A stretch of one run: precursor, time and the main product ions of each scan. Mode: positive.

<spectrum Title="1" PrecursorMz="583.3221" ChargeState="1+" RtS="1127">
<mz>341.283 498.260 565.361</mz>
<ab>29.4 10.9 100.0</ab>
</spectrum>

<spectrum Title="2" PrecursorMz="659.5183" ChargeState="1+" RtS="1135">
<mz>184.057 459.375 460.255 542.590 574.338 599.318 601.640 641.467 642.536 659.521</mz>
<ab>9.1 10.4 30.8 9.5 69.9 13.0 8.9 29.2 100.0 52.8</ab>
</spectrum>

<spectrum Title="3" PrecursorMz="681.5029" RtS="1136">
<mz>292.152 294.223 310.230 352.184 552.249 605.678 623.566 663.392 664.312 672.756</mz>
<ab>23.1 10.1 8.1 7.5 6.1 7.5 100.0 18.3 6.6 18.7</ab>
</spectrum>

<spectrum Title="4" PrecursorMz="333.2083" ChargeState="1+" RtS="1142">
<mz>130.106 170.079 194.164 204.060 205.992 250.072 315.355 316.142 333.204</mz>
<ab>3.9 9.6 4.9 4.9 36.7 38.6 4.4 100.0 29.6</ab>
</spectrum>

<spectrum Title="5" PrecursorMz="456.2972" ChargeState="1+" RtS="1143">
<mz>155.009 184.073 253.718 259.141 284.285 313.274 314.277 315.279 397.252 420.015</mz>
<ab>4.8 5.9 3.8 3.8 7.6 29.8 18.3 100.0 4.7 3.9</ab>
</spectrum>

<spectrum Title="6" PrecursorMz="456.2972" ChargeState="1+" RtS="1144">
<mz>271.129 313.248 314.241 315.239 393.354 411.254 436.350 438.284 439.340</mz>
<ab>5.2 6.4 3.5 15.6 3.6 14.2 7.1 100.0 3.3</ab>
</spectrum>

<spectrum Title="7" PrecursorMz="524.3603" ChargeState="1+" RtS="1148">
<mz>184.026 185.042 186.064 463.312 504.318 505.503 506.397</mz>
<ab>14.8 6.6 4.4 16.4 3.2 3.8 100.0</ab>
</spectrum>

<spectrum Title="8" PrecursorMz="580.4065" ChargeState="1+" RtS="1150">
<mz>184.020 364.318 439.292 498.297 522.407 562.353 563.471 580.409</mz>
<ab>17.3 4.9 29.5 4.4 100.0 12.9 3.5 16.6</ab>
</spectrum>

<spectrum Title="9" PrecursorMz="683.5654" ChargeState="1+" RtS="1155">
<mz>172.141 198.110 210.100 280.222 294.216 296.193 354.309 386.226 607.699 625.541</mz>
<ab>14.8 17.3 14.8 38.2 51.6 15.3 21.1 15.9 19.3 100.0</ab>
</spectrum>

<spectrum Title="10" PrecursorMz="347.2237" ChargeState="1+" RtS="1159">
<mz>144.103 170.035 205.999 208.140 264.129 330.162</mz>
<ab>3.0 11.3 31.8 3.0 42.9 100.0</ab>
</spectrum>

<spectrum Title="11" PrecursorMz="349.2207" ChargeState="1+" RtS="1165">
<mz>170.042 206.006 207.003 208.116 265.195 266.132 331.170 332.181</mz>
<ab>11.7 4.3 6.8 32.0 7.7 45.2 20.3 100.0</ab>
</spectrum>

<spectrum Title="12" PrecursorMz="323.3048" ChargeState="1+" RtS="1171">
<mz>215.135 263.197 267.239 273.304 278.249 287.190 295.292 305.215 306.278 323.303</mz>
<ab>9.4 17.3 8.2 10.1 100.0 14.6 13.0 67.8 16.4 62.5</ab>
</spectrum>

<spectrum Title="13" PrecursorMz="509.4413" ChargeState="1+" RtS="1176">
<mz>230.087 338.320 368.231 421.280 422.228 433.364 451.322 453.048 491.400 492.553</mz>
<ab>100.0 5.7 4.0 4.9 20.9 18.8 7.6 7.1 7.1 3.1</ab>
</spectrum>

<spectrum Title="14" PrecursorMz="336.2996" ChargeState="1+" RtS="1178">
<mz>198.156 207.082 263.238 276.271 280.259 291.283 301.262 318.296 319.283 336.296</mz>
<ab>12.0 15.4 12.3 23.8 38.6 29.4 18.3 60.9 100.0 62.8</ab>
</spectrum>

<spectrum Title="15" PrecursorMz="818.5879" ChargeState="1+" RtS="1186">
<mz>465.274 633.674 635.049 720.359 731.641 762.334 774.517 786.505 800.609 804.652</mz>
<ab>14.5 100.0 15.3 16.7 29.3 15.5 15.0 16.1 33.6 22.6</ab>
</spectrum>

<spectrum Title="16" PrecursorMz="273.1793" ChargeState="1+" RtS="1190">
<mz>121.128 185.143 215.140 245.229</mz>
<ab>16.0 17.2 31.1 100.0</ab>
</spectrum>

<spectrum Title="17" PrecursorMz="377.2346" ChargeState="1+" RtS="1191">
<mz>232.990 359.173 360.164</mz>
<ab>8.6 100.0 5.1</ab>
</spectrum>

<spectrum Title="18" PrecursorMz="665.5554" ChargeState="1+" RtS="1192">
<mz>415.059 437.251 480.449 524.300 525.191 589.592 605.250 607.597 609.365 647.474</mz>
<ab>50.0 55.0 61.6 33.0 30.2 27.4 37.6 54.5 37.6 100.0</ab>
</spectrum>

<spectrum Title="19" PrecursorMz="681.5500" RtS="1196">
<mz>292.296 310.178 561.473 583.568 596.240 622.124 622.845 623.531 625.154 663.440</mz>
<ab>29.7 14.1 10.9 12.2 15.0 23.4 18.0 100.0 13.7 21.9</ab>
</spectrum>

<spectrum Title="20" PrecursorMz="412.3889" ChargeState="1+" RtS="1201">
<mz>128.953 217.019 218.020 242.094 301.108 301.140 328.082 352.310 370.127 395.217</mz>
<ab>34.3 13.0 14.8 100.0 46.9 45.2 28.8 14.7 21.1 29.4</ab>
</spectrum>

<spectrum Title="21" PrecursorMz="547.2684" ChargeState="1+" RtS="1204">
<mz>220.884 339.389 484.332 488.530 491.101 502.373 526.476 528.674 529.469 530.268</mz>
<ab>17.6 5.8 7.0 4.2 100.0 7.4 5.0 5.1 15.2 9.0</ab>
</spectrum>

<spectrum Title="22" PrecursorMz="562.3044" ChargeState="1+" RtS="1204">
<mz>421.359 433.192 499.425 502.372 504.392 506.304 517.419 543.466 544.374 545.479</mz>
<ab>8.9 100.0 10.6 24.1 41.6 98.3 22.5 7.6 43.7 10.4</ab>
</spectrum>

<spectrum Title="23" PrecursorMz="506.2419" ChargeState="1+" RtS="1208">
<mz>180.792 220.922 363.174 412.016 450.054 461.270 478.392 487.277 488.366 489.090</mz>
<ab>59.8 31.7 36.1 38.3 23.7 26.2 30.1 70.3 100.0 65.5</ab>
</spectrum>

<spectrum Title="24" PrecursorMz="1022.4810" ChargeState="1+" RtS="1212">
<mz>655.372 902.546 917.614 935.437 936.625 937.384 946.511 964.553 1005.460 1013.962</mz>
<ab>37.5 25.3 24.7 100.0 54.9 46.4 28.4 43.9 26.1 26.0</ab>
</spectrum>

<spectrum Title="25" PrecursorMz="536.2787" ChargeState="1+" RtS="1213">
<mz>149.045 184.073 281.051 299.061 344.975 378.094 379.096 415.036 434.157 435.159</mz>
<ab>25.3 27.6 30.7 39.4 8.6 22.3 31.4 17.0 39.9 100.0</ab>
</spectrum>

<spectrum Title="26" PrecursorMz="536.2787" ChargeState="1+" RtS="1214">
<mz>184.109 281.029 434.223 435.096 480.250 490.246 491.360 503.324 518.517 519.219</mz>
<ab>11.4 11.2 40.3 100.0 7.4 7.0 16.8 9.5 19.9 52.9</ab>
</spectrum>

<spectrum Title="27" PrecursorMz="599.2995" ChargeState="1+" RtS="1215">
<mz>313.327 337.271 459.243 501.391 513.962 543.183 553.073 580.579 581.456 582.394</mz>
<ab>100.0 21.5 18.5 19.7 21.6 53.5 18.6 36.9 47.8 27.7</ab>
</spectrum>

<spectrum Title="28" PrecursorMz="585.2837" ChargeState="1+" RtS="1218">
<mz>339.331 477.267 500.326 522.476 527.337 539.661 540.326 566.594 567.428 568.325</mz>
<ab>25.2 24.0 21.8 23.1 21.5 49.3 68.7 34.6 100.0 73.9</ab>
</spectrum>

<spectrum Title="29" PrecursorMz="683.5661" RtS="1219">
<mz>172.010 210.106 276.180 280.286 294.115 296.252 316.155 354.249 386.328 625.471</mz>
<ab>26.1 14.8 17.0 13.2 82.9 16.2 30.5 14.5 12.9 100.0</ab>
</spectrum>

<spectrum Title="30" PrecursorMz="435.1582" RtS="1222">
<mz>171.073 281.099 320.936 322.892 325.003 337.162 378.110 379.068 417.340 418.444</mz>
<ab>22.8 9.0 15.9 45.1 13.7 9.6 32.1 100.0 16.5 24.1</ab>
</spectrum>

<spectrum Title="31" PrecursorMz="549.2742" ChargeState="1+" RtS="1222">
<mz>104.107 105.110 184.073 185.077 207.998 342.308 444.256 461.263 462.266 531.364</mz>
<ab>49.5 7.6 100.0 17.1 7.0 8.3 4.8 4.3 22.5 5.0</ab>
</spectrum>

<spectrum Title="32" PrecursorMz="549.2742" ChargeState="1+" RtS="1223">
<mz>183.996 207.972 443.385 444.358 461.276 462.280 464.057 530.432 531.346 531.967</mz>
<ab>35.9 5.9 18.4 36.4 14.5 20.5 7.0 71.8 100.0 4.9</ab>
</spectrum>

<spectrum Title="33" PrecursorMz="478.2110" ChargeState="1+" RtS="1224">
<mz>136.980 341.314 342.379 396.057 415.300 420.280 431.369 433.398 460.557 461.354</mz>
<ab>10.1 100.0 61.0 8.8 15.7 12.7 10.0 44.3 41.0 10.4</ab>
</spectrum>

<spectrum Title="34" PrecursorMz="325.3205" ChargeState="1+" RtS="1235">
<mz>117.003 151.156 182.064 243.199 251.188 253.150 265.143 280.147 289.266 307.293</mz>
<ab>4.6 3.7 4.5 4.0 3.9 33.7 6.1 100.0 3.7 44.6</ab>
</spectrum>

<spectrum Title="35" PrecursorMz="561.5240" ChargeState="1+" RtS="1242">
<mz>246.276 264.261 265.270 280.228 281.248 282.258 364.327 365.381 487.430 543.348</mz>
<ab>11.2 16.6 5.0 51.0 100.0 66.0 10.5 21.5 5.1 10.7</ab>
</spectrum>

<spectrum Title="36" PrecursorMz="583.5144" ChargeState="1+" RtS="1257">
<mz>219.124 287.252 304.171 341.346 442.394 443.457 473.161 498.211 523.456 565.339</mz>
<ab>16.9 27.6 75.2 30.0 100.0 50.3 23.5 22.8 23.3 99.5</ab>
</spectrum>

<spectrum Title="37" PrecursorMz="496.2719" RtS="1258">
<mz>184.024 253.116 278.097 291.260 340.030 385.080 435.362 468.507 477.552 478.335</mz>
<ab>37.4 4.7 4.0 7.6 4.2 4.7 3.8 4.0 4.5 100.0</ab>
</spectrum>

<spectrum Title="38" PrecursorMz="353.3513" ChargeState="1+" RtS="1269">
<mz>83.115 153.071 177.102 263.120 265.198 281.321 299.235 311.377 335.280 336.404</mz>
<ab>10.9 5.6 5.3 7.8 8.0 74.0 10.2 10.2 70.5 100.0</ab>
</spectrum>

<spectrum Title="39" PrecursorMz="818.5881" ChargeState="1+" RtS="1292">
<mz>510.062 633.682 677.617 759.864 760.513 775.553 781.361 782.644 800.664 809.044</mz>
<ab>10.8 100.0 11.0 9.7 9.4 9.4 15.4 23.3 81.0 12.6</ab>
</spectrum>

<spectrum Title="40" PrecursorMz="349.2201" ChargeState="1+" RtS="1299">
<mz>170.118 208.044 265.222 266.143 331.288 332.194</mz>
<ab>9.5 34.5 4.2 39.3 8.0 100.0</ab>
</spectrum>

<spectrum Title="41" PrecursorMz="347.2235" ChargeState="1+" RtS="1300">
<mz>170.014 206.007 207.024 208.002 264.126 265.099 266.090 330.172 331.158 332.144</mz>
<ab>12.0 21.6 18.4 20.6 19.7 33.2 20.3 23.7 100.0 64.5</ab>
</spectrum>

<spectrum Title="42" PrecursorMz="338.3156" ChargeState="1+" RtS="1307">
<mz>184.049 198.020 226.015 240.121 242.097 275.207 280.062 293.156 320.287 321.359</mz>
<ab>28.6 11.7 11.2 29.4 27.6 15.7 23.2 20.4 94.4 100.0</ab>
</spectrum>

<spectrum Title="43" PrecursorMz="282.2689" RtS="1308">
<mz>245.233 246.229 247.195 264.214 265.228</mz>
<ab>3.1 8.0 40.1 20.5 100.0</ab>
</spectrum>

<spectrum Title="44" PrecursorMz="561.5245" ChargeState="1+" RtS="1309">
<mz>263.191 280.278 281.266 282.243 498.259 503.233 516.369 517.544 543.466 544.465</mz>
<ab>13.5 45.7 100.0 69.0 12.4 18.4 8.3 7.8 53.1 22.8</ab>
</spectrum>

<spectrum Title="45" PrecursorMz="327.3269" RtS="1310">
<mz>169.049 174.960 251.051 269.103 281.267 282.233 283.300 285.167 309.247 310.281</mz>
<ab>9.6 9.9 100.0 11.8 20.9 60.7 9.8 11.8 48.3 24.7</ab>
</spectrum>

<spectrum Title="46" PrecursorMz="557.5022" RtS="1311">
<mz>416.368 466.064 496.245 497.441 499.530 511.349 521.375 522.545 539.392 540.480</mz>
<ab>32.7 9.1 10.0 10.2 24.9 9.4 10.1 18.1 100.0 64.4</ab>
</spectrum>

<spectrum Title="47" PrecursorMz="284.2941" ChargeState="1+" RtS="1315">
<mz>137.106 153.164 178.095 186.806 225.109 228.777 248.214 249.311 266.265 267.293</mz>
<ab>9.3 10.3 11.8 12.3 14.6 9.7 41.9 31.4 100.0 13.5</ab>
</spectrum>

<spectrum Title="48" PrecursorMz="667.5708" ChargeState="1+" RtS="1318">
<mz>278.222 279.225 280.304 294.117 296.052 370.228 547.376 591.549 609.495 649.276</mz>
<ab>30.0 24.6 33.4 40.2 100.0 26.9 39.1 38.7 96.2 47.2</ab>
</spectrum>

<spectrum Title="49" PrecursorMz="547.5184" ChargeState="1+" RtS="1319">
<mz>133.086 146.982 147.985 207.998 341.304 342.308 443.252 461.264 487.281 488.283</mz>
<ab>4.5 100.0 8.3 13.0 27.6 42.9 11.3 34.5 11.6 67.3</ab>
</spectrum>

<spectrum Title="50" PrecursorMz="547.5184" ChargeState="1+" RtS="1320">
<mz>268.251 280.282 443.266 461.301 487.344 488.301 489.349 505.371 529.489 530.372</mz>
<ab>4.7 9.1 21.8 14.6 13.4 100.0 8.6 3.4 13.0 20.9</ab>
</spectrum>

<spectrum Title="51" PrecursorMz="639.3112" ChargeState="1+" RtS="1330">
<mz>337.023 338.026 393.085 394.089 395.091 526.183 527.186 582.246 583.248 639.311</mz>
<ab>5.6 6.5 7.1 12.0 10.8 19.8 43.0 21.5 100.0 9.3</ab>
</spectrum>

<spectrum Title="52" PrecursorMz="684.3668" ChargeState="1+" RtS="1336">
<mz>469.094 470.112 525.168 526.180 527.185 581.240 582.244 583.249 638.300 639.312</mz>
<ab>5.7 3.5 6.1 12.3 16.1 3.3 30.9 100.0 6.0 29.9</ab>
</spectrum>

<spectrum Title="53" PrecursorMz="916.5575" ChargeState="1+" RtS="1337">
<mz>393.085 469.097 525.180 581.242 637.303</mz>
<ab>6.0 3.9 27.2 100.0 27.8</ab>
</spectrum>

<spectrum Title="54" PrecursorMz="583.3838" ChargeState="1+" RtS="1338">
<mz>337.023 338.027 339.028 393.086 394.089 395.091 470.120 471.123 526.183 527.186</mz>
<ab>27.2 36.0 34.1 17.1 37.6 43.2 15.9 27.8 27.7 100.0</ab>
</spectrum>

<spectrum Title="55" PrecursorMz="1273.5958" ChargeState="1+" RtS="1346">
<mz>525.185 581.367 637.383</mz>
<ab>15.5 46.2 100.0</ab>
</spectrum>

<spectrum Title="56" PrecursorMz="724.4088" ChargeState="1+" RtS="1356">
<mz>343.258 459.085 542.579 626.633 627.429 680.460 688.959 707.417 708.172 709.281</mz>
<ab>36.0 71.2 33.3 100.0 35.0 51.0 51.6 83.8 38.2 44.0</ab>
</spectrum>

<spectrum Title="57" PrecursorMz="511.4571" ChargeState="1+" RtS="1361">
<mz>230.242 279.265 340.273 354.329 371.217 382.301 439.305 451.414 479.711 493.372</mz>
<ab>34.2 12.1 15.6 15.0 13.4 11.6 12.9 13.2 16.1 100.0</ab>
</spectrum>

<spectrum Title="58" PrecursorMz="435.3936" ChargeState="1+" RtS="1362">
<mz>154.080 171.112 322.953 400.454 417.465 418.408</mz>
<ab>41.3 100.0 3.5 3.1 5.1 79.2</ab>
</spectrum>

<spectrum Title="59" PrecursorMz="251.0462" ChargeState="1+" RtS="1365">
<mz>119.085 137.090 175.037 191.150 205.259 222.256 233.192 234.074 241.237</mz>
<ab>5.8 8.7 20.0 5.7 9.6 9.0 100.0 4.3 3.7</ab>
</spectrum>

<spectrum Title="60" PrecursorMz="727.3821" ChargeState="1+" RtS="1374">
<mz>136.857 184.073 304.823 313.120 369.183 401.352 543.375 557.206 613.268 669.331</mz>
<ab>4.4 31.1 4.6 6.8 34.7 4.6 5.6 19.3 83.0 100.0</ab>
</spectrum>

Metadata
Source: Mus musculus
Mass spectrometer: LTQ Orbitrap Velos
Sample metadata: time: 2 days; treatment: mock (PBS); material: brain cortex; method: LC-MS/MS lipidomics, positive mode, C18 150 mm; extract: MPLEx chloroform/methanol, lipid phase; strain: C57BL/6J
Title: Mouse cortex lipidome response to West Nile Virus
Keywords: omics, lipidomics, WNV
